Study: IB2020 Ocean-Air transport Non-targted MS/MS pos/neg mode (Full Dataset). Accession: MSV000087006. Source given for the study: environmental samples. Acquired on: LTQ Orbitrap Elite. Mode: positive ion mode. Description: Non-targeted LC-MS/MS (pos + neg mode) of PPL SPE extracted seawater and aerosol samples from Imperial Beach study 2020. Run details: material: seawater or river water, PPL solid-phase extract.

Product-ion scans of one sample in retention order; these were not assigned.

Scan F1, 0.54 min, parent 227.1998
227.1987|100
209.1633|5
100.1106|1
199.0736|1
181.0843|1
212.8742|1
199.1098|1
190.1831|1
110.0424|1
151.8617|1
125.8439|1
64.0366|1
77.0916|1
111.0692|1
64.9289|1

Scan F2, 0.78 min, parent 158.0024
125.0015|100
106.9910|20
97.0067|17
158.0016|8
148.0174|5
130.0068|4
143.0121|2
78.9965|2
120.0221|1
152.9959|1
135.0215|1

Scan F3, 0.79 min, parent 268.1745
245.0471|100
197.8362|91
69.9486|90
117.0418|88
162.8745|86
170.9982|82
135.8983|81
136.8896|75

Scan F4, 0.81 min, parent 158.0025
125.0016|100
106.9910|20
97.0067|19
158.0017|10
112.0383|7
140.0702|5
148.0178|5
98.0590|5
126.0537|4
112.0747|3
130.0066|3
130.0638|3
140.1056|3
98.0229|3
116.0690|3
84.0797|2
112.0201|2
143.0120|2
102.0902|2
153.0131|2
114.0908|2
140.0328|2

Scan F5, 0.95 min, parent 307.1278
307.1288|100
289.1179|7
289.0824|3
261.1234|2
261.0865|2
263.1375|1
279.0979|1
289.1534|1
245.1284|1
247.0718|1
185.1360|1
245.0923|1
263.1019|1
271.1071|1
290.1042|1
164.0813|1
279.1346|1
247.1083|1
218.0803|1
263.1761|1

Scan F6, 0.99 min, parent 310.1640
293.1112|100
275.1010|15
265.1162|8
293.0787|6
249.1212|5
294.0910|4
247.1078|4
231.1116|3
265.0811|3
267.1342|3
266.1020|3
267.0976|2
251.1019|2
225.0870|2
251.0662|2
179.0802|2
294.0601|2
276.0853|2
249.0868|2
122.0709|2
275.0654|2
125.8764|1

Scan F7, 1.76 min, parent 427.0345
427.0338|100
269.1117|71
271.1273|28
299.1218|12
409.1197|6
285.1067|5
300.1287|5
244.0787|4
241.1182|4
391.1125|4
381.1261|3
257.0762|3
363.1177|3
283.1268|3
409.2344|3
213.0861|3
212.0535|2
216.0858|2
203.0770|2
367.1133|2
253.1169|2
239.1016|2

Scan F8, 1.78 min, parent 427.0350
427.0335|100
269.1115|77
271.1271|30
299.1216|12
409.1187|7
285.1063|6
300.1312|4
244.0800|4
241.1167|4
363.1177|4
213.0855|4
283.1261|3
257.0757|3
391.1092|2
381.1254|2
212.0536|2
412.0087|2
253.1164|2
367.1087|2
239.1015|2
216.0849|2
245.0754|2

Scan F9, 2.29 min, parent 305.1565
259.1429|100
287.1009|55
287.1334|32
195.0769|23
263.1007|20
261.0863|19
111.0197|19
259.1096|19
97.0041|18
277.1168|17
209.0930|15
287.0655|13
261.1231|11
144.0761|11
245.0895|11
269.0906|8
273.1225|7
259.0693|7
260.1266|7
288.1915|7
288.1224|6
288.0850|6

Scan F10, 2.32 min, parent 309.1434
309.1446|100
291.1333|23
291.0979|10
223.1062|6
263.1389|5
292.1171|4
273.1228|4
247.1432|4
277.1164|3
263.1047|3
265.1516|2
247.1088|2
292.1537|2
273.0888|2
281.1151|2
246.1116|2
264.1207|2
249.1227|2
277.0871|2
265.1171|2
249.0889|2
248.1274|1

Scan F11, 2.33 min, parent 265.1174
265.1182|100
247.1062|58
229.0960|8
247.1395|4
247.0746|2
219.1137|2
248.0903|1
220.0952|1
221.1280|1
237.1228|1
203.1170|1

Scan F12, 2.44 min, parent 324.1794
307.1263|100
279.1317|31
307.0914|23
308.1098|22
307.1642|21
293.1113|18
265.1165|16
289.1155|16
280.1151|14
262.1055|13
261.1242|13
279.0967|12
290.1005|10
264.1208|9
293.1486|8
281.1508|8
263.1365|7
236.1262|7
247.1057|7
124.0747|6
251.1375|6
297.1112|6

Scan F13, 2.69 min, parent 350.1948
350.1932|100
332.1122|4
332.1525|3
332.1848|2
304.1174|2
333.1424|1
288.1942|1
286.1069|1
314.0984|1
305.1460|1
322.1277|1
290.1020|1
306.2050|1
260.1263|1

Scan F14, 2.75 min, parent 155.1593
155.1581|100
121.0972|72
92.0597|27
91.0535|16
93.0659|1

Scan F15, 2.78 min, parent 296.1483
296.1491|100
250.1425|26
165.0901|10
238.1060|10
191.1056|8
278.1013|8
250.1063|7
149.0952|6
208.1323|5
223.1319|4
192.1010|4
278.1350|4
254.1372|3
251.1462|2
232.1317|2
278.1789|2
236.0905|2
222.1109|2
232.0960|2
264.1192|2
260.0900|2
160.0749|2

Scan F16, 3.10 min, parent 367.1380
349.1373|100
321.1416|32
349.1759|32
331.1245|31
335.1216|30
307.1273|25
303.1269|24
322.1260|15
317.1108|14
289.1126|12
349.1019|12
350.1209|12
335.1587|12
321.1026|11
285.1099|11
247.1116|11
332.1133|9
325.1378|9
304.1174|9
305.1478|9
257.1166|9
271.0952|8

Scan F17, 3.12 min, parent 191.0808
191.0821|100
147.0545|13
173.1072|1
163.0749|1
145.1005|1

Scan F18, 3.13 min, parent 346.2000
346.1992|100
328.1232|2
329.1472|1
300.1254|1
328.1594|1
318.1343|1
328.0823|1
302.1433|1

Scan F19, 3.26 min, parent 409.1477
409.1484|100
391.1436|43
363.1519|19
373.1344|17
391.1846|13
377.1335|12
345.1356|12
349.1328|12
391.1058|10
363.1053|8
331.1246|8
346.1245|8
347.1486|8
365.1169|7
359.1201|7
335.1207|7
285.1091|7
317.1387|6
299.1266|6
303.1207|6
377.1695|5
392.1283|5

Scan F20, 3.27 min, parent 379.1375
379.1407|100
361.1331|33
361.1714|17
333.1375|16
319.1236|9
315.1224|9
347.1194|9
343.1187|7
347.1574|6
335.1563|5
361.0925|5
317.1435|4
287.1255|4
335.1974|4
334.2002|4
297.1069|4
316.1186|4
334.1261|4
346.9505|4
255.0991|4
227.1047|4
303.1299|4

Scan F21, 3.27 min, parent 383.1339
383.1354|100
365.1338|48
351.0343|39
184.0957|28
337.1364|21
365.1775|17
351.1142|14
347.1239|13
319.1157|13
279.0501|10
305.1126|9
333.1087|9
351.1530|9
301.1063|9
337.1772|8
273.1116|8
323.1605|8
348.1070|7
321.1371|7
323.1228|7
309.1089|7
338.1227|7

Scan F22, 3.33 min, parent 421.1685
421.1638|100
363.1604|14
364.1644|2
403.1450|1
375.1553|1
403.1906|1
404.1269|1
404.1747|1
358.1272|1

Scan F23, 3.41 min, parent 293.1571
293.1560|100
171.1200|88
172.1234|6
275.1461|5
105.0329|4
153.1095|2
127.1302|2
262.1066|1
85.0834|1

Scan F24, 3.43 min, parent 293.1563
293.1559|100
171.1199|94
172.1232|7
275.1457|5
105.0328|4
153.1093|2
127.1302|1

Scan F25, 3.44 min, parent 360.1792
360.1789|100
343.0895|2
315.0943|1
343.1251|1

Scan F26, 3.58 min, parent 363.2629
363.2626|100
346.1258|1
346.1628|1
318.1320|1
345.1418|1

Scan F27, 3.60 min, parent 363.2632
363.2626|100
346.1271|2
346.1651|1
318.1324|1
345.1417|1
328.1172|1
300.1245|1

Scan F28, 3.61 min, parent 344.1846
344.1837|100
148.1112|22
284.9928|9
158.0717|6
204.0770|4
159.0796|3
238.9872|1
160.0876|1
200.9721|1
149.1143|1
285.9966|1
216.9670|1
299.1283|1
327.1281|1
326.1737|1
243.1005|1
87.0432|1
205.0808|1

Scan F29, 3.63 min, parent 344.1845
344.1840|100
148.1113|23
284.9930|9
158.0718|7
204.0771|4
159.0798|3
200.9722|2
238.9878|1
149.1146|1
160.0878|1
285.9961|1
216.9669|1
87.0436|1
205.0806|1
266.9824|1
326.1743|1
327.1278|1
299.1302|1
58.0647|1

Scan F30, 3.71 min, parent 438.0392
266.1374|100
311.1348|62
252.1218|60
238.1062|43
296.1114|28
438.0381|19
265.1295|18
192.1005|15
267.1409|14
248.1267|11
312.1381|10
293.1245|9
310.1270|9
191.1059|8
251.1140|8
220.0952|7
166.0975|7
220.1317|7
253.1251|7
87.0309|6
146.0440|6
264.1213|6

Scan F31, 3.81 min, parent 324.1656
324.1656|100
306.1335|9
306.2056|4
306.0973|4
278.1362|4
306.1696|2
278.1012|2
292.1171|2
264.1212|2
288.1201|2
306.2417|2
260.1261|2
246.1116|1
288.0857|1
260.0913|1
232.0954|1
291.9831|1
292.0810|1
262.1430|1
264.0873|1
274.1072|1
256.1900|1

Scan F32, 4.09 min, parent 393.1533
393.1544|100
375.1476|24
347.1527|11
329.1390|9
333.1349|8
361.1371|8
375.1927|6
357.1304|6
361.1755|5
287.1276|5
301.1420|5
315.1220|5
283.1309|5
331.1152|4
343.1234|4
331.1544|4
311.1266|4
349.1249|4
361.0981|4
347.1125|3
273.1124|3
297.1114|3

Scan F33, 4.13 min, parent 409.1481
391.1343|100
363.1506|81
345.1344|65
391.1909|61
373.1227|42
347.1469|39
299.1276|37
175.0741|34
327.1216|34
373.1731|33
317.1361|31
355.1164|31
345.1705|30
349.1360|29
327.1597|29
331.1180|28
303.1180|27
377.1299|26
359.1216|26
285.1119|25
331.1570|25
377.1693|24

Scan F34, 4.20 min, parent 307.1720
185.1356|100
307.1719|74
186.1389|8
85.0834|1
153.1095|1
105.0329|1
275.1458|1

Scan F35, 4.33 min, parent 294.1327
294.1335|100
276.1216|73
258.1111|20
150.0905|9
248.1268|9
276.2310|5
234.1110|4
262.1052|4
276.0899|3
138.0908|3
197.1161|3
230.1160|3
276.1577|2
262.0697|2
220.0946|2
262.1417|2
231.1184|2
266.1382|1
234.0775|1
188.1075|1
139.0387|1
202.1228|1

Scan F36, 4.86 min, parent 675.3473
675.3442|100
176.1059|27
601.3445|24
602.3480|13
177.1097|4
234.1111|4
206.1163|3
603.3514|3
216.1002|1
235.1151|1
293.1484|1
207.1217|1

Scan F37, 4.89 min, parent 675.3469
675.3439|100
601.3441|26
176.1058|25
602.3472|8
234.1110|3
177.1102|3
206.1165|2
184.0725|1
216.1015|1
293.1492|1

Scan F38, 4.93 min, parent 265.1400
265.1396|100
247.1320|2
177.0885|2
219.1355|2
205.1211|2
237.1275|1
219.0995|1
205.0841|1
247.1684|1
191.1053|1
163.0746|1
247.1089|1
247.0946|1
237.0880|1
223.1103|1
201.1267|1
187.1110|1
201.0903|1
173.0950|1
220.1319|1
207.0999|1
191.0687|1

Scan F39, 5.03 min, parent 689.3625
689.3598|100
190.1214|26
248.1265|22
615.3599|20
220.1317|10
616.3625|7
191.1256|3
249.1302|3
307.1638|2
221.1359|1
230.1160|1
184.0727|1
617.3585|1
533.2759|1

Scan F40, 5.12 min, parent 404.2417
404.2378|100
344.2199|50
345.2233|22
387.1390|2
387.1843|1
361.1602|1
304.2219|1
359.1464|1
135.0796|1
341.1724|1
341.1363|1
343.1491|1
369.1671|1
359.1879|1
149.0952|1
373.1247|1

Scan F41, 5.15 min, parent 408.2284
408.2248|100
390.2191|18

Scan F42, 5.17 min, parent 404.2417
344.2199|100
386.1559|30
386.2028|21
358.1655|19
232.1313|13
340.1570|13
386.2657|12
344.1594|11
342.2786|10
368.1874|9
372.1449|9
358.2034|8
368.1521|8
152.0703|8
340.1943|7
176.0729|6
133.1015|6
326.1764|5
298.1870|5
326.1425|5
312.1633|5
109.0647|5

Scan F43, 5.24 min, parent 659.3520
659.3500|100
176.1060|24
585.3500|22
586.3531|11
234.1112|4
206.1165|3
177.1106|3
587.3577|1
235.1146|1
216.1017|1

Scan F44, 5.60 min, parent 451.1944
451.1966|100
433.1862|13
327.1560|7
419.1719|7
387.1779|7
389.1531|6
419.1271|6
341.1715|6
151.0741|6
433.1411|6
309.1463|5
191.1049|5
373.1592|5
415.1712|5
405.1920|5
369.1658|5
165.0899|4
345.1680|4
355.1485|4
229.1207|4
123.0790|4
135.0789|4

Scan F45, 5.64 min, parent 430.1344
206.0660|100
81.0329|32
240.2132|25
412.1704|22
412.2125|18
239.2117|18
398.1618|16
384.1856|12
370.1673|12
356.2763|11
394.1685|11
394.3508|9
398.2661|9
412.2877|9
366.1735|8
215.1073|8
370.2075|8
376.3368|7
349.1626|7
152.0562|7
366.1372|7
366.2108|6

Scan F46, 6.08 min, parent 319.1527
319.1496|100
301.1406|42
273.1459|18
255.1362|17
241.1207|17
259.1304|15
301.1766|15
245.0792|12
283.1311|11
213.1259|8
273.1843|8
227.1414|7
259.1672|7
191.0690|7
245.1503|6
231.1357|6
283.1664|6
257.1519|6
245.1135|5
217.1206|5
259.0928|5
217.0845|5

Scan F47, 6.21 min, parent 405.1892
405.1854|100
387.1771|14
341.1725|8
369.1664|7
373.1613|7
359.1849|7
343.1863|6
345.1688|6
327.1565|6
387.1385|5
299.1621|5
387.2168|5
361.1613|5
373.1230|4
323.1626|4
361.1904|4
313.1768|4
295.1670|4
123.0794|3
109.0640|3
281.1523|3
343.1494|3

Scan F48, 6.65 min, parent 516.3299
516.3250|100
498.3142|52
266.1739|25
426.8042|4
184.0727|4
171.8011|3
498.2558|3
96.0488|3
238.0007|3
194.2139|3
180.1354|3
152.9308|3
295.9284|3
255.9353|3
121.0420|3
505.5895|3
60.9820|3
149.1912|3
162.8709|3

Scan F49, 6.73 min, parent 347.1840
347.1799|100
329.1723|20
301.1773|12
283.1671|8
287.1613|7
269.1522|5
311.1620|5
329.1364|5
301.1408|4
329.2085|4
287.1261|4
241.1207|4
259.1680|3
273.1826|3
255.1371|3
177.0894|3
227.1403|3
269.1165|3
243.1355|3
217.1213|3
255.1726|3
285.1827|3

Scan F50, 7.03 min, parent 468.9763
468.9749|100
174.0665|12
169.0121|5
175.0743|5
186.0147|2
342.0712|1
326.9491|1
300.9705|1
327.0488|1

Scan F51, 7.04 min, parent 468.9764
468.9752|100
174.0666|11
169.0122|5
175.0744|5
186.0148|1
342.0711|1
326.9494|1
300.9702|1
324.0619|1

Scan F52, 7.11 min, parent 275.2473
275.2463|100
257.1521|3
215.1047|1
215.1415|1
257.1140|1
229.1207|1
229.1570|1
187.1105|1
233.1132|1
243.1006|1
243.1361|1
201.1257|1

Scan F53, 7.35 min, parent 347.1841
347.1805|100
329.1725|16
301.1776|11
287.1626|7
283.1674|7
193.0484|5
311.1624|5
315.1570|5
269.1524|5
329.2087|4
255.1727|4
329.1366|3
255.1362|3
165.0536|3
259.1307|3
273.1837|3
297.1458|3
245.1518|3
165.1258|3
151.0740|3
241.1563|3
137.0953|3

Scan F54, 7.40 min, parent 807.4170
709.4377|100
691.4255|66
673.4175|63
655.4073|33
771.3829|19
225.1481|13
753.3738|10
184.0724|10
719.7068|7
789.4119|7
127.1258|7
142.0109|7
213.0753|7
584.9164|6
292.1279|6
278.7036|6
717.8958|6
122.9069|6
292.2009|6
518.6293|6
100.9581|6
66.0295|5

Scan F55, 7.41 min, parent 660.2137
184.0721|100
199.1313|14
427.2938|13
642.4163|7
104.1061|7
409.2801|4
86.0958|4
213.1479|3
186.1111|3
79.9645|2
624.9567|2
275.9406|2
410.1505|2
490.0938|2
135.0796|2
593.3965|2
362.7395|2
213.0363|2
158.8276|2
191.2415|2
573.2404|2
560.3166|2

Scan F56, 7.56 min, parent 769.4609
769.4567|100
710.4401|61
709.4373|18
752.4570|17
692.4240|17
691.4146|8
381.3846|7
348.4154|5
744.2272|5
356.7336|5
751.4329|4
75.9548|4
205.0445|4
711.4354|4
160.9799|4
360.0695|4
574.8541|4
67.8996|4
50.9316|4

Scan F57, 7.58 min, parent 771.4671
771.4671|100
711.4442|44
693.4358|12
753.4354|7
673.1000|3
423.9068|3
119.9671|3
196.9555|3
435.7651|3
710.4348|3
65.9528|3
532.3308|3
672.9797|3
696.6942|3
68.0574|3
317.1619|3
390.4826|3
92.9800|3
507.4804|3
721.8783|3

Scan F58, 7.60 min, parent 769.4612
769.4581|100
709.4365|49
710.4384|21
691.4241|14
751.4407|5
692.4249|4
184.0717|4
752.4358|3
673.4006|2
189.7787|1
682.6572|1
435.9884|1
127.9624|1
674.4075|1
171.0786|1
89.9448|1
91.0609|1
160.8886|1
347.1350|1
176.1653|1
151.0966|1
55.9641|1

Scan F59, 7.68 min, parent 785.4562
785.4542|100
725.4308|96
707.4221|34
689.4095|16
767.4448|14
184.0718|9
97.8732|5
594.4011|4
224.8083|4
671.3933|4
149.0954|4
141.9065|4
153.1695|4
556.6464|3
599.5447|3
761.8243|3
101.0803|3
94.0621|3
242.8402|3
123.8834|3

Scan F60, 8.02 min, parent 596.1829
309.2402|100
235.2039|27
327.2505|27
217.1939|14
155.0092|13
278.2450|10
184.0723|10
271.2247|9
62.0594|8
173.0200|6
455.1619|5
374.1431|5
95.0850|4
198.0522|4
113.0958|4
121.1012|4
147.1165|4
296.2573|3
389.2061|3
142.0261|3
432.2480|3
300.0097|3
